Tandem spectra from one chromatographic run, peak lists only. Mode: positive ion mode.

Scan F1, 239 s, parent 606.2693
| m/z (Th) | RelativeIntensity |
| --- | --- |
| 123.0408 | 6 |
| 137.0586 | 5 |
| 193.0849 | 3 |
| 195.1016 | 4 |
| 259.0613 | 22 |
| 271.1148 | 3 |
| 297.1328 | 4 |
| 369.1932 | 3 |
| 488.2426 | 9 |
| 606.2707 | 100 |

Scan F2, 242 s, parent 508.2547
| m/z (Th) | RelativeIntensity |
| --- | --- |
| 120.0445 | 99 |
| 121.0484 | 10 |
| 162.0551 | 9 |
| 166.0506 | 100 |
| 167.0531 | 10 |
| 189.1655 | 7 |
| 326.2158 | 4 |
| 394.2036 | 8 |

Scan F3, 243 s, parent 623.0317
| m/z (Th) | RelativeIntensity |
| --- | --- |
| 393.9744 | 21 |
| 413.9763 | 10 |
| 415.9731 | 11 |
| 455.9864 | 14 |
| 475.9911 | 15 |
| 477.9896 | 36 |
| 540.0062 | 92 |
| 541.0087 | 12 |
| 558.0152 | 26 |
| 623.0311 | 100 |

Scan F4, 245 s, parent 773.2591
| m/z (Th) | RelativeIntensity |
| --- | --- |
| 115.0768 | 5 |
| 147.1148 | 5 |
| 207.1041 | 5 |
| 237.1112 | 5 |
| 267.1170 | 5 |
| 325.1644 | 5 |
| 385.1884 | 6 |
| 423.2027 | 5 |
| 457.2068 | 6 |
| 773.2574 | 100 |

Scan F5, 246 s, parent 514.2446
| m/z (Th) | RelativeIntensity |
| --- | --- |
| 378.2066 | 30 |
| 379.2110 | 8 |
| 396.2179 | 100 |
| 397.2211 | 30 |
| 398.2242 | 4 |

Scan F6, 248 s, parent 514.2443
| m/z (Th) | RelativeIntensity |
| --- | --- |
| 378.2067 | 33 |
| 379.2097 | 11 |
| 396.2176 | 100 |
| 397.2206 | 23 |
| 514.2461 | 5 |

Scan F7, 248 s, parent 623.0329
| m/z (Th) | RelativeIntensity |
| --- | --- |
| 331.9571 | 12 |
| 393.9705 | 21 |
| 413.9771 | 14 |
| 415.9756 | 11 |
| 455.9877 | 16 |
| 475.9919 | 23 |
| 477.9906 | 35 |
| 540.0054 | 93 |
| 558.0152 | 32 |
| 623.0323 | 100 |

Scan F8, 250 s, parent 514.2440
| m/z (Th) | RelativeIntensity |
| --- | --- |
| 378.2073 | 32 |
| 379.2117 | 6 |
| 396.2177 | 100 |
| 397.2215 | 28 |

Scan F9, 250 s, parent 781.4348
| m/z (Th) | RelativeIntensity |
| --- | --- |
| 123.0414 | 6 |
| 123.0815 | 7 |
| 179.0682 | 6 |
| 195.1024 | 8 |
| 209.0831 | 10 |
| 223.0943 | 9 |
| 397.0910 | 8 |
| 403.1941 | 6 |
| 423.1933 | 6 |
| 779.3549 | 100 |

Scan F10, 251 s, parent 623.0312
| m/z (Th) | RelativeIntensity |
| --- | --- |
| 331.9538 | 12 |
| 393.9725 | 14 |
| 413.9728 | 8 |
| 455.9901 | 15 |
| 475.9951 | 14 |
| 477.9906 | 34 |
| 540.0060 | 80 |
| 541.0101 | 11 |
| 558.0158 | 30 |
| 623.0311 | 100 |

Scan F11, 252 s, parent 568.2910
| m/z (Th) | RelativeIntensity |
| --- | --- |
| 123.0426 | 7 |
| 209.0782 | 10 |
| 267.1242 | 8 |
| 309.1279 | 6 |
| 311.1466 | 9 |
| 364.2280 | 87 |
| 365.2335 | 27 |
| 565.2898 | 19 |
| 566.2918 | 8 |
| 568.2927 | 100 |

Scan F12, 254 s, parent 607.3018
| m/z (Th) | RelativeIntensity |
| --- | --- |
| 123.0410 | 4 |
| 123.0835 | 3 |
| 197.0782 | 5 |
| 251.0809 | 4 |
| 403.2401 | 82 |
| 404.2410 | 16 |
| 604.2962 | 4 |
| 607.3014 | 100 |

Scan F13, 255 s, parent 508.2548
| m/z (Th) | RelativeIntensity |
| --- | --- |
| 120.0451 | 80 |
| 121.0466 | 7 |
| 133.1024 | 5 |
| 162.0571 | 10 |
| 166.0505 | 100 |
| 167.0541 | 11 |
| 181.0867 | 5 |
| 198.0556 | 5 |
| 316.2276 | 6 |
| 508.2562 | 8 |

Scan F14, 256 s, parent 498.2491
| m/z (Th) | RelativeIntensity |
| --- | --- |
| 217.0505 | 6 |
| 266.1161 | 6 |
| 283.0629 | 6 |
| 344.1983 | 6 |
| 362.2117 | 100 |
| 363.2139 | 27 |
| 377.1041 | 36 |
| 378.1055 | 12 |
| 380.2233 | 60 |
| 381.2246 | 23 |

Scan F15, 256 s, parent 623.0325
| m/z (Th) | RelativeIntensity |
| --- | --- |
| 331.9532 | 8 |
| 393.9725 | 14 |
| 413.9769 | 10 |
| 415.9681 | 12 |
| 455.9891 | 14 |
| 475.9954 | 16 |
| 477.9915 | 32 |
| 540.0063 | 85 |
| 558.0171 | 34 |
| 623.0303 | 100 |

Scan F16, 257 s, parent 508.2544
| m/z (Th) | RelativeIntensity |
| --- | --- |
| 120.0447 | 82 |
| 121.0469 | 7 |
| 162.0560 | 16 |
| 166.0505 | 100 |
| 188.0351 | 5 |
| 316.2297 | 6 |
| 344.2228 | 7 |
| 364.2281 | 6 |
| 392.2577 | 10 |
| 508.2549 | 9 |

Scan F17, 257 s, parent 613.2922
| m/z (Th) | RelativeIntensity |
| --- | --- |
| 123.0412 | 6 |
| 137.0589 | 3 |
| 181.0858 | 3 |
| 195.0988 | 4 |
| 209.0800 | 3 |
| 237.1101 | 3 |
| 495.2687 | 8 |
| 496.2667 | 3 |
| 611.2725 | 6 |
| 613.2908 | 100 |

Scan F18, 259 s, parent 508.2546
| m/z (Th) | RelativeIntensity |
| --- | --- |
| 120.0451 | 98 |
| 121.0483 | 5 |
| 162.0559 | 14 |
| 166.0507 | 100 |
| 167.0536 | 11 |
| 316.2276 | 6 |
| 508.2537 | 5 |

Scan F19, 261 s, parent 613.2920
| m/z (Th) | RelativeIntensity |
| --- | --- |
| 123.0417 | 11 |
| 198.0544 | 18 |
| 213.0663 | 49 |
| 214.0723 | 8 |
| 239.0825 | 8 |
| 269.0563 | 17 |
| 495.2647 | 10 |
| 593.2462 | 10 |
| 611.2657 | 21 |
| 613.2907 | 100 |

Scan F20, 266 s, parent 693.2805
| m/z (Th) | RelativeIntensity |
| --- | --- |
| 123.0450 | 6 |
| 207.0996 | 4 |
| 209.0756 | 4 |
| 376.2593 | 11 |
| 377.2588 | 4 |
| 398.2420 | 100 |
| 399.2461 | 26 |
| 575.2496 | 7 |
| 576.2455 | 6 |
| 693.2798 | 45 |

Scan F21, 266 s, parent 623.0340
| m/z (Th) | RelativeIntensity |
| --- | --- |
| 351.9619 | 13 |
| 393.9715 | 18 |
| 398.2420 | 24 |
| 415.9713 | 12 |
| 455.9908 | 13 |
| 475.9940 | 21 |
| 477.9885 | 39 |
| 540.0061 | 91 |
| 558.0180 | 36 |
| 623.0317 | 100 |

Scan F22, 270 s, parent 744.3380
| m/z (Th) | RelativeIntensity |
| --- | --- |
| 289.0860 | 22 |
| 317.0823 | 29 |
| 341.1184 | 20 |
| 343.0975 | 16 |
| 463.2285 | 15 |
| 481.2381 | 58 |
| 482.2409 | 20 |
| 499.2490 | 100 |
| 500.2513 | 41 |
| 635.2898 | 15 |

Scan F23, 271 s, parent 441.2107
| m/z (Th) | RelativeIntensity |
| --- | --- |
| 121.0666 | 10 |
| 123.0437 | 9 |
| 123.0813 | 10 |
| 173.1033 | 7 |
| 179.0682 | 4 |
| 181.0824 | 5 |
| 195.1010 | 6 |
| 213.1346 | 6 |
| 341.2236 | 9 |
| 439.3338 | 100 |

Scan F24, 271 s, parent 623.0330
| m/z (Th) | RelativeIntensity |
| --- | --- |
| 331.9526 | 10 |
| 393.9710 | 15 |
| 413.9799 | 13 |
| 415.9731 | 11 |
| 455.9872 | 13 |
| 475.9934 | 18 |
| 477.9890 | 33 |
| 540.0056 | 84 |
| 558.0175 | 35 |
| 623.0312 | 100 |

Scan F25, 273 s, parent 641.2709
| m/z (Th) | RelativeIntensity |
| --- | --- |
| 213.0669 | 41 |
| 237.0672 | 37 |
| 263.0472 | 29 |
| 265.0601 | 22 |
| 267.1220 | 18 |
| 296.0785 | 27 |
| 297.0894 | 100 |
| 329.1577 | 18 |
| 437.1944 | 69 |
| 438.1980 | 20 |

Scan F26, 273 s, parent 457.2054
| m/z (Th) | RelativeIntensity |
| --- | --- |
| 121.0645 | 17 |
| 123.0419 | 12 |
| 123.0831 | 17 |
| 137.0571 | 16 |
| 139.0745 | 7 |
| 193.0809 | 7 |
| 209.0784 | 11 |
| 255.1249 | 7 |
| 454.3511 | 100 |
| 455.3571 | 30 |

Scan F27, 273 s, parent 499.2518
| m/z (Th) | RelativeIntensity |
| --- | --- |
| 362.2127 | 37 |
| 363.2149 | 9 |
| 380.2235 | 100 |
| 381.2263 | 23 |
| 382.2289 | 5 |

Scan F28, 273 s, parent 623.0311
| m/z (Th) | RelativeIntensity |
| --- | --- |
| 351.9567 | 11 |
| 393.9721 | 15 |
| 413.9780 | 9 |
| 437.1936 | 10 |
| 455.9898 | 16 |
| 475.9942 | 17 |
| 477.9902 | 30 |
| 540.0056 | 74 |
| 558.0151 | 29 |
| 623.0322 | 100 |

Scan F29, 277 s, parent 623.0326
| m/z (Th) | RelativeIntensity |
| --- | --- |
| 393.9692 | 17 |
| 413.9754 | 14 |
| 415.9745 | 10 |
| 455.9853 | 11 |
| 475.9933 | 13 |
| 477.9882 | 28 |
| 540.0064 | 89 |
| 541.0027 | 9 |
| 558.0189 | 26 |
| 623.0342 | 100 |

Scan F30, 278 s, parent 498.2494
| m/z (Th) | RelativeIntensity |
| --- | --- |
| 256.0973 | 4 |
| 336.1620 | 7 |
| 362.2134 | 18 |
| 363.2151 | 5 |
| 378.2079 | 100 |
| 379.2111 | 32 |
| 380.2232 | 43 |
| 381.2271 | 11 |

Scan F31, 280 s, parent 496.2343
| m/z (Th) | RelativeIntensity |
| --- | --- |
| 256.0962 | 6 |
| 362.2109 | 7 |
| 378.2079 | 100 |
| 379.2109 | 28 |
| 380.2197 | 14 |

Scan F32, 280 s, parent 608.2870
| m/z (Th) | RelativeIntensity |
| --- | --- |
| 198.0552 | 36 |
| 213.0674 | 100 |
| 214.0705 | 10 |
| 269.0573 | 30 |
| 308.0928 | 25 |
| 444.2523 | 13 |
| 446.2705 | 10 |
| 462.2647 | 11 |
| 475.2239 | 13 |
| 490.2571 | 27 |

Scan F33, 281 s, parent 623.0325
| m/z (Th) | RelativeIntensity |
| --- | --- |
| 331.9559 | 10 |
| 393.9738 | 21 |
| 413.9817 | 14 |
| 415.9734 | 11 |
| 455.9892 | 15 |
| 475.9951 | 18 |
| 477.9910 | 31 |
| 540.0049 | 74 |
| 558.0193 | 22 |
| 623.0303 | 100 |

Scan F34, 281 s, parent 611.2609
| m/z (Th) | RelativeIntensity |
| --- | --- |
| 198.0556 | 67 |
| 213.0667 | 100 |
| 214.0706 | 22 |
| 239.0817 | 22 |
| 269.0561 | 27 |
| 283.0712 | 9 |
| 447.2266 | 9 |
| 449.2428 | 10 |
| 475.2249 | 9 |
| 611.2601 | 85 |

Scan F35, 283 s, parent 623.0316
| m/z (Th) | RelativeIntensity |
| --- | --- |
| 331.9525 | 10 |
| 393.9695 | 14 |
| 413.9811 | 11 |
| 415.9758 | 12 |
| 455.9901 | 16 |
| 475.9934 | 13 |
| 477.9906 | 40 |
| 540.0068 | 77 |
| 558.0151 | 26 |
| 623.0307 | 100 |

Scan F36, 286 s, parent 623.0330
| m/z (Th) | RelativeIntensity |
| --- | --- |
| 393.9729 | 17 |
| 413.9791 | 8 |
| 415.9752 | 12 |
| 455.9894 | 12 |
| 475.9962 | 14 |
| 477.9895 | 31 |
| 540.0068 | 79 |
| 541.0065 | 7 |
| 558.0160 | 28 |
| 623.0314 | 100 |

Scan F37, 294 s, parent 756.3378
| m/z (Th) | RelativeIntensity |
| --- | --- |
| 263.1092 | 16 |
| 275.1072 | 29 |
| 289.0877 | 19 |
| 301.0857 | 15 |
| 301.1202 | 13 |
| 317.0818 | 33 |
| 343.0983 | 16 |
| 465.2411 | 18 |
| 483.2532 | 100 |
| 484.2587 | 35 |

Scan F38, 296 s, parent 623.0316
| m/z (Th) | RelativeIntensity |
| --- | --- |
| 351.9600 | 11 |
| 393.9698 | 17 |
| 415.9754 | 13 |
| 455.9838 | 12 |
| 475.9955 | 21 |
| 477.9922 | 26 |
| 540.0065 | 86 |
| 541.0078 | 11 |
| 558.0175 | 30 |
| 623.0320 | 100 |

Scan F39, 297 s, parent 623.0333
| m/z (Th) | RelativeIntensity |
| --- | --- |
| 331.9552 | 9 |
| 393.9667 | 11 |
| 415.9752 | 11 |
| 455.9894 | 15 |
| 475.9961 | 24 |
| 477.9894 | 28 |
| 540.0061 | 76 |
| 541.0066 | 12 |
| 558.0155 | 17 |
| 623.0323 | 100 |

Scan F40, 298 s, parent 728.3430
| m/z (Th) | RelativeIntensity |
| --- | --- |
| 275.1071 | 21 |
| 289.0872 | 21 |
| 301.0882 | 20 |
| 301.1224 | 19 |
| 317.0829 | 39 |
| 343.0973 | 54 |
| 455.2575 | 15 |
| 465.2441 | 25 |
| 483.2534 | 100 |
| 484.2571 | 38 |

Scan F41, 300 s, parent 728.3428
| m/z (Th) | RelativeIntensity |
| --- | --- |
| 123.0813 | 14 |
| 275.1074 | 14 |
| 301.0886 | 21 |
| 317.0825 | 33 |
| 343.0967 | 35 |
| 447.2339 | 13 |
| 465.2423 | 29 |
| 483.2529 | 100 |
| 484.2547 | 17 |
| 501.2672 | 16 |

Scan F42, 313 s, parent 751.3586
| m/z (Th) | RelativeIntensity |
| --- | --- |
| 181.0852 | 21 |
| 197.0820 | 16 |
| 209.0796 | 23 |
| 260.1077 | 32 |
| 293.1346 | 17 |
| 323.1380 | 15 |
| 506.2721 | 100 |
| 507.2774 | 33 |
| 642.3024 | 25 |
| 749.3489 | 16 |

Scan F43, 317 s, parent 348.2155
| m/z (Th) | RelativeIntensity |
| --- | --- |
| 91.0540 | 8 |
| 97.0692 | 10 |
| 123.0466 | 8 |
| 123.0770 | 11 |
| 136.0778 | 6 |
| 153.0911 | 7 |
| 291.1249 | 9 |
| 291.2317 | 19 |
| 293.1640 | 8 |
| 348.2137 | 100 |

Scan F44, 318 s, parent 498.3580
| m/z (Th) | RelativeIntensity |
| --- | --- |
| 121.1006 | 7 |
| 123.0425 | 13 |
| 123.0806 | 8 |
| 148.0755 | 20 |
| 166.0869 | 100 |
| 167.0892 | 14 |
| 170.1539 | 11 |
| 253.1068 | 8 |
| 380.2251 | 8 |
| 496.4837 | 7 |

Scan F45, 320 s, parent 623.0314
| m/z (Th) | RelativeIntensity |
| --- | --- |
| 393.9723 | 18 |
| 413.9799 | 10 |
| 415.9763 | 11 |
| 455.9868 | 12 |
| 475.9913 | 16 |
| 477.9880 | 26 |
| 540.0076 | 69 |
| 541.0107 | 14 |
| 558.0147 | 27 |
| 623.0319 | 100 |

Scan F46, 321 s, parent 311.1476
| m/z (Th) | RelativeIntensity |
| --- | --- |
| 206.0973 | 19 |
| 216.0797 | 6 |
| 233.0843 | 23 |
| 234.0915 | 100 |
| 235.0952 | 16 |

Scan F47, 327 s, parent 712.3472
| m/z (Th) | RelativeIntensity |
| --- | --- |
| 247.1124 | 17 |
| 259.1123 | 25 |
| 273.0914 | 26 |
| 285.0915 | 14 |
| 301.0869 | 29 |
| 301.1245 | 11 |
| 327.1023 | 23 |
| 449.2488 | 23 |
| 467.2585 | 100 |
| 468.2612 | 34 |

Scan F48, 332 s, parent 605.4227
| m/z (Th) | RelativeIntensity |
| --- | --- |
| 97.0641 | 5 |
| 123.0419 | 15 |
| 179.1059 | 6 |
| 183.0647 | 5 |
| 197.0817 | 6 |
| 235.1328 | 5 |
| 281.1001 | 5 |
| 297.1335 | 6 |
| 323.1456 | 5 |
| 605.4224 | 100 |

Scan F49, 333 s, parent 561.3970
| m/z (Th) | RelativeIntensity |
| --- | --- |
| 97.0650 | 7 |
| 123.0424 | 13 |
| 137.0590 | 11 |
| 169.0881 | 9 |
| 181.0851 | 12 |
| 193.0837 | 9 |
| 209.0770 | 9 |
| 223.0911 | 7 |
| 559.4023 | 10 |
| 561.3993 | 100 |

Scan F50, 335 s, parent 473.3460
| m/z (Th) | RelativeIntensity |
| --- | --- |
| 121.0663 | 7 |
| 123.0421 | 10 |
| 149.0980 | 7 |
| 195.1010 | 7 |
| 209.0826 | 10 |
| 223.0945 | 14 |
| 370.3636 | 7 |
| 387.3204 | 7 |
| 471.3133 | 7 |
| 473.3444 | 100 |

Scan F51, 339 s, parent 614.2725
| m/z (Th) | RelativeIntensity |
| --- | --- |
| 430.2752 | 80 |
| 431.2772 | 21 |
| 452.2566 | 17 |
| 468.2532 | 27 |
| 469.2516 | 12 |
| 474.2649 | 100 |
| 475.2684 | 39 |
| 496.2476 | 67 |
| 497.2498 | 20 |
| 614.2739 | 41 |

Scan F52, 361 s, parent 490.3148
| m/z (Th) | RelativeIntensity |
| --- | --- |
| 123.0405 | 4 |
| 209.0792 | 4 |
| 223.0931 | 2 |
| 431.3527 | 3 |
| 434.2505 | 5 |
| 435.2549 | 3 |
| 487.3687 | 9 |
| 488.2997 | 18 |
| 488.3686 | 5 |
| 490.3152 | 100 |

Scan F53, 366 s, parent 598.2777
| m/z (Th) | RelativeIntensity |
| --- | --- |
| 281.0806 | 26 |
| 414.2795 | 97 |
| 415.2820 | 27 |
| 436.2614 | 14 |
| 452.2565 | 14 |
| 458.2697 | 100 |
| 459.2743 | 31 |
| 480.2516 | 74 |
| 481.2556 | 22 |
| 598.2788 | 45 |

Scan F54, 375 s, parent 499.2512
| m/z (Th) | RelativeIntensity |
| --- | --- |
| 123.0420 | 96 |
| 137.0580 | 48 |
| 181.0833 | 70 |
| 195.1014 | 51 |
| 209.0782 | 51 |
| 223.0949 | 44 |
| 237.1113 | 69 |
| 255.1218 | 46 |
| 295.1532 | 39 |
| 384.2900 | 100 |

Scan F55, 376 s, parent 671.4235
| m/z (Th) | RelativeIntensity |
| --- | --- |
| 123.0421 | 6 |
| 181.0850 | 4 |
| 209.0787 | 5 |
| 360.2156 | 40 |
| 361.2171 | 10 |
| 407.2417 | 46 |
| 408.2458 | 13 |
| 615.3644 | 4 |
| 669.4113 | 4 |
| 671.4243 | 100 |

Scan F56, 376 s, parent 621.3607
| m/z (Th) | RelativeIntensity |
| --- | --- |
| 123.0420 | 3 |
| 393.9711 | 2 |
| 477.9889 | 3 |
| 519.2932 | 3 |
| 521.3052 | 7 |
| 522.3132 | 2 |
| 540.0057 | 7 |
| 558.0192 | 3 |
| 565.2977 | 3 |
| 621.3607 | 100 |

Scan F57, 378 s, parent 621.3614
| m/z (Th) | RelativeIntensity |
| --- | --- |
| 123.0427 | 20 |
| 393.9716 | 20 |
| 455.9905 | 19 |
| 475.9922 | 14 |
| 477.9905 | 46 |
| 540.0065 | 100 |
| 541.0095 | 15 |
| 558.0195 | 28 |
| 619.4420 | 27 |
| 621.3588 | 70 |

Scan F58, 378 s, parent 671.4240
| m/z (Th) | RelativeIntensity |
| --- | --- |
| 123.0435 | 14 |
| 137.0577 | 12 |
| 255.1230 | 10 |
| 360.2173 | 50 |
| 361.2197 | 10 |
| 407.2426 | 72 |
| 408.2468 | 15 |
| 443.2056 | 14 |
| 450.2679 | 20 |
| 671.4248 | 100 |

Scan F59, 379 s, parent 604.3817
| m/z (Th) | RelativeIntensity |
| --- | --- |
| 546.3038 | 12 |
| 548.3189 | 6 |
| 602.3670 | 100 |
| 604.3809 | 61 |

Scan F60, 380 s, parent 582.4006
| m/z (Th) | RelativeIntensity |
| --- | --- |
| 179.0351 | 12 |
| 209.0785 | 12 |
| 230.1183 | 100 |
| 231.1215 | 19 |
| 232.1344 | 10 |
| 274.1078 | 19 |
| 276.1237 | 46 |
| 302.1039 | 22 |
| 320.1155 | 9 |
| 376.1772 | 12 |

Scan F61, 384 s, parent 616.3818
| m/z (Th) | RelativeIntensity |
| --- | --- |
| 123.0422 | 2 |
| 137.0585 | 1 |
| 181.0847 | 1 |
| 197.0783 | 2 |
| 209.0790 | 1 |
| 560.3184 | 8 |
| 561.3243 | 3 |
| 562.3354 | 6 |
| 563.3387 | 2 |
| 616.3816 | 100 |

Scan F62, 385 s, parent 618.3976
| m/z (Th) | RelativeIntensity |
| --- | --- |
| 123.0429 | 4 |
| 329.1570 | 6 |
| 455.9861 | 5 |
| 477.9867 | 7 |
| 540.0046 | 19 |
| 558.0189 | 8 |
| 560.3243 | 6 |
| 562.3354 | 9 |
| 616.3815 | 43 |
| 618.3983 | 100 |

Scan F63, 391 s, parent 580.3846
| m/z (Th) | RelativeIntensity |
| --- | --- |
| 302.1761 | 19 |
| 330.1713 | 15 |
| 348.1809 | 13 |
| 362.2334 | 12 |
| 376.2489 | 8 |
| 404.2444 | 29 |
| 405.2452 | 8 |
| 478.3170 | 19 |
| 524.3220 | 9 |
| 580.3845 | 100 |

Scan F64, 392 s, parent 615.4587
| m/z (Th) | RelativeIntensity |
| --- | --- |
| 123.0415 | 12 |
| 209.0786 | 9 |
| 237.1117 | 10 |
| 311.1483 | 9 |
| 313.1601 | 10 |
| 329.1591 | 11 |
| 335.2185 | 12 |
| 337.2354 | 32 |
| 613.4433 | 21 |
| 615.4590 | 100 |

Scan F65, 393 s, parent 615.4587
| m/z (Th) | RelativeIntensity |
| --- | --- |
| 123.0423 | 26 |
| 137.0580 | 18 |
| 181.0826 | 17 |
| 195.1002 | 17 |
| 197.0808 | 17 |
| 329.1556 | 20 |
| 335.2195 | 20 |
| 337.2373 | 32 |
| 613.4440 | 22 |
| 615.4626 | 100 |

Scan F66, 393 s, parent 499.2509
| m/z (Th) | RelativeIntensity |
| --- | --- |
| 123.0421 | 100 |
| 137.0587 | 40 |
| 179.1046 | 37 |
| 181.0836 | 54 |
| 195.0993 | 55 |
| 197.0776 | 38 |
| 209.0790 | 39 |
| 237.1125 | 38 |
| 255.1229 | 44 |
| 369.1905 | 33 |

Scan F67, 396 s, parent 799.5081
| m/z (Th) | RelativeIntensity |
| --- | --- |
| 151.0735 | 4 |
| 279.1588 | 12 |
| 407.2413 | 37 |
| 408.2457 | 8 |
| 488.2990 | 26 |
| 489.3018 | 8 |
| 663.4083 | 13 |
| 664.4136 | 5 |
| 680.4868 | 4 |
| 799.5074 | 100 |

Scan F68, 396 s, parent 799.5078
| m/z (Th) | RelativeIntensity |
| --- | --- |
| 123.0428 | 5 |
| 151.0734 | 5 |
| 279.1594 | 4 |
| 407.2416 | 46 |
| 408.2458 | 10 |
| 488.2995 | 34 |
| 489.2996 | 9 |
| 663.4084 | 12 |
| 680.4902 | 5 |
| 799.5084 | 100 |

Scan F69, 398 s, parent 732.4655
| m/z (Th) | RelativeIntensity |
| --- | --- |
| 602.3307 | 1 |
| 674.3850 | 1 |
| 676.4022 | 5 |
| 677.4064 | 2 |
| 730.4495 | 8 |
| 732.4656 | 100 |

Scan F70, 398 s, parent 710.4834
| m/z (Th) | RelativeIntensity |
| --- | --- |
| 284.1292 | 75 |
| 286.1447 | 44 |
| 302.1398 | 74 |
| 330.1343 | 87 |
| 348.1454 | 67 |
| 358.1290 | 28 |
| 376.1402 | 100 |
| 386.1964 | 50 |
| 394.1500 | 33 |
| 404.2079 | 31 |

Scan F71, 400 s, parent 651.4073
| m/z (Th) | RelativeIntensity |
| --- | --- |
| 279.1577 | 3 |
| 593.3281 | 3 |
| 595.3456 | 6 |
| 596.3487 | 2 |
| 649.3925 | 35 |
| 651.4077 | 100 |

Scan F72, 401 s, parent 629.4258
| m/z (Th) | RelativeIntensity |
| --- | --- |
| 123.0412 | 36 |
| 181.0851 | 49 |
| 195.0992 | 45 |
| 203.0712 | 82 |
| 221.0813 | 44 |
| 277.1441 | 100 |
| 305.1380 | 51 |
| 323.1469 | 41 |
| 329.1583 | 40 |
| 379.2145 | 36 |

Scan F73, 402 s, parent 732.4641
| m/z (Th) | RelativeIntensity |
| --- | --- |
| 123.0425 | 6 |
| 137.0589 | 4 |
| 195.0997 | 3 |
| 197.0810 | 4 |
| 209.0790 | 3 |
| 237.1098 | 3 |
| 415.1923 | 3 |
| 676.4016 | 6 |
| 730.4501 | 17 |
| 732.4652 | 100 |

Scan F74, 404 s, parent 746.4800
| m/z (Th) | RelativeIntensity |
| --- | --- |
| 688.4023 | 5 |
| 690.4163 | 5 |
| 744.4665 | 83 |
| 746.4803 | 100 |

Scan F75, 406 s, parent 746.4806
| m/z (Th) | RelativeIntensity |
| --- | --- |
| 123.0413 | 11 |
| 137.0589 | 7 |
| 181.0835 | 8 |
| 209.0782 | 8 |
| 353.1626 | 9 |
| 355.1742 | 6 |
| 357.1553 | 8 |
| 377.3249 | 15 |
| 744.4655 | 100 |
| 746.4805 | 66 |

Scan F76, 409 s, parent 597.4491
| m/z (Th) | RelativeIntensity |
| --- | --- |
| 123.0429 | 11 |
| 137.0580 | 9 |
| 195.0992 | 9 |
| 209.0795 | 10 |
| 237.1114 | 13 |
| 301.2151 | 22 |
| 319.2259 | 27 |
| 579.4374 | 77 |
| 580.4418 | 27 |
| 597.4491 | 100 |

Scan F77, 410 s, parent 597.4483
| m/z (Th) | RelativeIntensity |
| --- | --- |
| 123.0421 | 50 |
| 137.0580 | 32 |
| 181.0833 | 24 |
| 209.0781 | 29 |
| 237.1108 | 26 |
| 295.1533 | 38 |
| 319.2259 | 58 |
| 579.4398 | 92 |
| 580.4393 | 24 |
| 597.4488 | 100 |

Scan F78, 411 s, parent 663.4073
| m/z (Th) | RelativeIntensity |
| --- | --- |
| 115.0868 | 14 |
| 123.0433 | 18 |
| 137.0563 | 14 |
| 181.0835 | 11 |
| 209.0805 | 10 |
| 251.1257 | 10 |
| 255.1205 | 15 |
| 329.1577 | 12 |
| 341.1548 | 9 |
| 663.4068 | 100 |

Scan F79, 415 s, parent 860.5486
| m/z (Th) | RelativeIntensity |
| --- | --- |
| 123.0415 | 1 |
| 137.0583 | 1 |
| 195.0997 | 1 |
| 197.0805 | 1 |
| 804.4857 | 3 |
| 805.4818 | 1 |
| 858.5331 | 8 |
| 860.5478 | 100 |

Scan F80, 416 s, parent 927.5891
| m/z (Th) | RelativeIntensity |
| --- | --- |
| 123.0423 | 9 |
| 211.0953 | 6 |
| 266.1503 | 8 |
| 279.1568 | 9 |
| 407.2400 | 14 |
| 597.4494 | 6 |
| 616.3860 | 6 |
| 663.4021 | 11 |
| 860.5468 | 6 |
| 927.5921 | 100 |

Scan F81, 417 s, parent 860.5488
| m/z (Th) | RelativeIntensity |
| --- | --- |
| 804.4863 | 3 |
| 805.4891 | 1 |
| 858.5339 | 10 |
| 860.5488 | 100 |

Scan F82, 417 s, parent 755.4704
| m/z (Th) | RelativeIntensity |
| --- | --- |
| 123.0420 | 2 |
| 195.1008 | 2 |
| 197.0813 | 3 |
| 237.1114 | 3 |
| 255.1213 | 3 |
| 267.1186 | 2 |
| 329.1582 | 2 |
| 699.4078 | 4 |
| 753.4521 | 4 |
| 755.4705 | 100 |

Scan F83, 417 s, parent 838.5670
| m/z (Th) | RelativeIntensity |
| --- | --- |
| 338.1416 | 30 |
| 356.1490 | 34 |
| 384.1448 | 52 |
| 402.1551 | 100 |
| 403.1597 | 30 |
| 420.1677 | 35 |
| 440.2081 | 28 |
| 448.1609 | 45 |
| 458.2186 | 53 |
| 514.2812 | 37 |

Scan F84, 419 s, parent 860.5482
| m/z (Th) | RelativeIntensity |
| --- | --- |
| 804.4875 | 3 |
| 858.5335 | 52 |
| 860.5485 | 100 |

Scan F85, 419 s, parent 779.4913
| m/z (Th) | RelativeIntensity |
| --- | --- |
| 123.0432 | 2 |
| 721.4163 | 2 |
| 723.4291 | 4 |
| 724.4288 | 2 |
| 777.4770 | 30 |
| 779.4921 | 100 |

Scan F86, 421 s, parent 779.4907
| m/z (Th) | RelativeIntensity |
| --- | --- |
| 721.4144 | 4 |
| 723.4269 | 4 |
| 777.4762 | 73 |
| 779.4902 | 100 |

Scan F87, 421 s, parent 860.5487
| m/z (Th) | RelativeIntensity |
| --- | --- |
| 123.0407 | 2 |
| 137.0597 | 2 |
| 195.1006 | 2 |
| 253.1043 | 2 |
| 255.1201 | 2 |
| 415.1830 | 2 |
| 471.2365 | 3 |
| 804.4850 | 3 |
| 858.5336 | 8 |
| 860.5492 | 100 |

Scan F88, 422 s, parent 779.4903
| m/z (Th) | RelativeIntensity |
| --- | --- |
| 649.3569 | 1 |
| 662.4773 | 2 |
| 721.4080 | 2 |
| 723.4269 | 4 |
| 724.4300 | 2 |
| 777.4752 | 32 |
| 779.4906 | 100 |

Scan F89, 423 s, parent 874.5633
| m/z (Th) | RelativeIntensity |
| --- | --- |
| 816.4875 | 3 |
| 818.5010 | 3 |
| 872.5476 | 64 |
| 874.5637 | 100 |

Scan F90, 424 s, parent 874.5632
| m/z (Th) | RelativeIntensity |
| --- | --- |
| 818.5024 | 4 |
| 872.5495 | 84 |
| 874.5621 | 100 |

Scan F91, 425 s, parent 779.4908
| m/z (Th) | RelativeIntensity |
| --- | --- |
| 123.0418 | 4 |
| 137.0584 | 3 |
| 209.0778 | 3 |
| 237.1121 | 2 |
| 649.3566 | 2 |
| 662.4746 | 8 |
| 663.4817 | 3 |
| 723.4307 | 5 |
| 777.4772 | 15 |
| 779.4907 | 100 |

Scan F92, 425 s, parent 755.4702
| m/z (Th) | RelativeIntensity |
| --- | --- |
| 123.0422 | 2 |
| 137.0596 | 2 |
| 223.0964 | 1 |
| 237.1075 | 1 |
| 257.0800 | 1 |
| 267.1192 | 1 |
| 699.4092 | 4 |
| 700.4142 | 2 |
| 753.4478 | 1 |
| 755.4703 | 100 |

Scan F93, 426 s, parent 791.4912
| m/z (Th) | RelativeIntensity |
| --- | --- |
| 661.3561 | 1 |
| 679.3641 | 1 |
| 735.4277 | 5 |
| 736.4309 | 2 |
| 791.4911 | 100 |

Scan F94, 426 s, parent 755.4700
| m/z (Th) | RelativeIntensity |
| --- | --- |
| 123.0424 | 3 |
| 195.1016 | 2 |
| 209.0774 | 3 |
| 237.1117 | 3 |
| 267.1184 | 2 |
| 295.1530 | 2 |
| 699.4034 | 5 |
| 700.4117 | 2 |
| 753.4515 | 4 |
| 755.4704 | 100 |

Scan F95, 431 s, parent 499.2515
| m/z (Th) | RelativeIntensity |
| --- | --- |
| 121.0628 | 46 |
| 123.0424 | 100 |
| 137.0577 | 73 |
| 181.0843 | 72 |
| 193.0818 | 57 |
| 195.0996 | 45 |
| 197.0808 | 46 |
| 223.0947 | 51 |
| 237.1114 | 63 |
| 255.1218 | 65 |

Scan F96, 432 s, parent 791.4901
| m/z (Th) | RelativeIntensity |
| --- | --- |
| 123.0419 | 11 |
| 137.0585 | 6 |
| 181.0836 | 5 |
| 195.0995 | 6 |
| 197.0782 | 6 |
| 209.0776 | 8 |
| 255.1226 | 5 |
| 443.2304 | 6 |
| 735.4312 | 6 |
| 791.4907 | 100 |

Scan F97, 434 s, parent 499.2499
| m/z (Th) | RelativeIntensity |
| --- | --- |
| 123.0422 | 100 |
| 181.0826 | 82 |
| 195.1019 | 36 |
| 197.0805 | 47 |
| 209.0780 | 41 |
| 223.0934 | 34 |
| 237.1085 | 66 |
| 251.1267 | 44 |
| 253.1029 | 44 |
| 255.1208 | 62 |

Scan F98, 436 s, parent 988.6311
| m/z (Th) | RelativeIntensity |
| --- | --- |
| 123.0420 | 1 |
| 932.5688 | 1 |
| 933.5806 | 1 |
| 986.6147 | 10 |
| 988.6298 | 100 |

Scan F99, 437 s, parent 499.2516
| m/z (Th) | RelativeIntensity |
| --- | --- |
| 123.0424 | 100 |
| 137.0586 | 55 |
| 181.0836 | 58 |
| 195.0976 | 75 |
| 197.0802 | 46 |
| 209.0782 | 52 |
| 237.1093 | 81 |
| 253.1067 | 57 |
| 255.1203 | 76 |
| 267.1212 | 51 |

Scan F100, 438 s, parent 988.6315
| m/z (Th) | RelativeIntensity |
| --- | --- |
| 932.5725 | 1 |
| 986.6147 | 24 |
| 988.6310 | 100 |

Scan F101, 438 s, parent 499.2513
| m/z (Th) | RelativeIntensity |
| --- | --- |
| 123.0420 | 100 |
| 137.0597 | 54 |
| 179.0691 | 31 |
| 181.0846 | 41 |
| 197.0791 | 34 |
| 209.0802 | 34 |
| 237.1104 | 48 |
| 251.1277 | 41 |
| 255.1221 | 34 |
| 295.1548 | 45 |

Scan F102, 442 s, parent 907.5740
| m/z (Th) | RelativeIntensity |
| --- | --- |
| 123.0413 | 2 |
| 137.0564 | 2 |
| 181.0835 | 2 |
| 223.0971 | 1 |
| 237.1110 | 2 |
| 255.1210 | 2 |
| 329.1567 | 1 |
| 851.5106 | 2 |
| 905.5568 | 28 |
| 907.5732 | 100 |

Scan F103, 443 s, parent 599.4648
| m/z (Th) | RelativeIntensity |
| --- | --- |
| 123.0416 | 9 |
| 137.0583 | 5 |
| 195.1016 | 6 |
| 209.0800 | 6 |
| 237.1101 | 6 |
| 255.1207 | 6 |
| 319.2259 | 6 |
| 321.2409 | 37 |
| 329.1599 | 6 |
| 599.4653 | 100 |

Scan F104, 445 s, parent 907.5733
| m/z (Th) | RelativeIntensity |
| --- | --- |
| 123.0416 | 3 |
| 137.0583 | 1 |
| 195.0990 | 2 |
| 197.0789 | 1 |
| 209.0782 | 1 |
| 255.1218 | 1 |
| 851.5060 | 2 |
| 852.5138 | 1 |
| 905.5544 | 2 |
| 907.5735 | 100 |

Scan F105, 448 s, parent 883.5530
| m/z (Th) | RelativeIntensity |
| --- | --- |
| 123.0419 | 3 |
| 195.1003 | 2 |
| 197.0782 | 2 |
| 209.0787 | 1 |
| 237.1102 | 2 |
| 251.1239 | 2 |
| 827.4937 | 5 |
| 828.4877 | 1 |
| 881.5364 | 3 |
| 883.5524 | 100 |

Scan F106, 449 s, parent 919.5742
| m/z (Th) | RelativeIntensity |
| --- | --- |
| 123.0421 | 1 |
| 255.1188 | 1 |
| 279.1578 | 1 |
| 863.5117 | 3 |
| 864.5165 | 1 |
| 919.5747 | 100 |

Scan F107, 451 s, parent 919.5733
| m/z (Th) | RelativeIntensity |
| --- | --- |
| 137.0577 | 1 |
| 237.1106 | 1 |
| 255.1205 | 1 |
| 266.1494 | 1 |
| 279.1606 | 1 |
| 863.5132 | 2 |
| 864.5194 | 1 |
| 916.6078 | 1 |
| 917.6151 | 1 |
| 919.5737 | 100 |

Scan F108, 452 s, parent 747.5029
| m/z (Th) | RelativeIntensity |
| --- | --- |
| 123.0420 | 6 |
| 137.0581 | 3 |
| 195.0999 | 4 |
| 223.0951 | 3 |
| 237.1108 | 3 |
| 255.1207 | 5 |
| 385.1863 | 4 |
| 691.4352 | 3 |
| 745.4863 | 12 |
| 747.5013 | 100 |

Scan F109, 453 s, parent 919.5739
| m/z (Th) | RelativeIntensity |
| --- | --- |
| 123.0424 | 3 |
| 181.0850 | 1 |
| 195.0981 | 2 |
| 197.0791 | 1 |
| 255.1212 | 1 |
| 267.1204 | 1 |
| 369.1854 | 2 |
| 863.5139 | 3 |
| 916.6306 | 1 |
| 919.5734 | 100 |

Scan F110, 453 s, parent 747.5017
| m/z (Th) | RelativeIntensity |
| --- | --- |
| 123.0437 | 4 |
| 137.0575 | 3 |
| 181.0836 | 3 |
| 197.0799 | 3 |
| 255.1204 | 3 |
| 329.1580 | 3 |
| 385.1853 | 3 |
| 691.4355 | 3 |
| 745.4860 | 10 |
| 747.5019 | 100 |

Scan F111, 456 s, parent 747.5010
| m/z (Th) | RelativeIntensity |
| --- | --- |
| 123.0418 | 8 |
| 137.0575 | 6 |
| 181.0860 | 4 |
| 197.0786 | 9 |
| 209.0790 | 7 |
| 255.1224 | 8 |
| 385.1836 | 7 |
| 387.1989 | 9 |
| 745.4882 | 14 |
| 747.5003 | 100 |

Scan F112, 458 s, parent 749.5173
| m/z (Th) | RelativeIntensity |
| --- | --- |
| 123.0422 | 4 |
| 137.0580 | 5 |
| 195.1011 | 4 |
| 197.0823 | 3 |
| 329.1559 | 3 |
| 369.1892 | 4 |
| 387.2039 | 4 |
| 693.4553 | 4 |
| 747.5012 | 27 |
| 749.5184 | 100 |

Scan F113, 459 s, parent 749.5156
| m/z (Th) | RelativeIntensity |
| --- | --- |
| 123.0429 | 3 |
| 181.0846 | 4 |
| 209.0823 | 4 |
| 251.0923 | 5 |
| 253.1095 | 3 |
| 255.1202 | 4 |
| 385.1844 | 3 |
| 693.4542 | 3 |
| 747.5044 | 21 |
| 749.5168 | 100 |

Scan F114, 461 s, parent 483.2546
| m/z (Th) | RelativeIntensity |
| --- | --- |
| 123.0426 | 100 |
| 137.0582 | 53 |
| 179.0682 | 52 |
| 181.0833 | 71 |
| 195.1007 | 49 |
| 209.0793 | 56 |
| 221.1134 | 48 |
| 223.0966 | 47 |
| 237.1105 | 70 |
| 481.2440 | 45 |

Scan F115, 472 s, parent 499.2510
| m/z (Th) | RelativeIntensity |
| --- | --- |
| 123.0426 | 100 |
| 179.0690 | 42 |
| 181.0844 | 81 |
| 197.0796 | 31 |
| 223.0979 | 31 |
| 237.1101 | 63 |
| 253.1071 | 35 |
| 255.1211 | 59 |
| 267.1208 | 31 |
| 295.1520 | 49 |

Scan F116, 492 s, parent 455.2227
| m/z (Th) | RelativeIntensity |
| --- | --- |
| 123.0424 | 100 |
| 137.0579 | 34 |
| 181.0838 | 65 |
| 193.0822 | 47 |
| 209.0781 | 77 |
| 223.0950 | 50 |
| 235.1284 | 33 |
| 255.1205 | 50 |
| 267.1207 | 48 |
| 325.1622 | 46 |

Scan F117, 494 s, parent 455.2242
| m/z (Th) | RelativeIntensity |
| --- | --- |
| 121.0635 | 43 |
| 123.0417 | 100 |
| 137.0584 | 42 |
| 181.0837 | 56 |
| 197.0774 | 43 |
| 209.0786 | 87 |
| 267.1182 | 50 |
| 325.1619 | 46 |
| 453.2104 | 40 |
| 455.2246 | 44 |

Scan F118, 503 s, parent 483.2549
| m/z (Th) | RelativeIntensity |
| --- | --- |
| 123.0424 | 100 |
| 179.0684 | 40 |
| 179.1034 | 42 |
| 181.0830 | 73 |
| 223.0955 | 51 |
| 237.1091 | 63 |
| 293.1732 | 35 |
| 295.1527 | 49 |
| 353.1948 | 40 |
| 483.2617 | 33 |

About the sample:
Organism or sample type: Plenodomus chelidonii
MS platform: impact HD
Preparation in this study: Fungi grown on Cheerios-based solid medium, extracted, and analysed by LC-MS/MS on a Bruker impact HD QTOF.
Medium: Cheerios-based medium
Material: fungal culture extract
Title: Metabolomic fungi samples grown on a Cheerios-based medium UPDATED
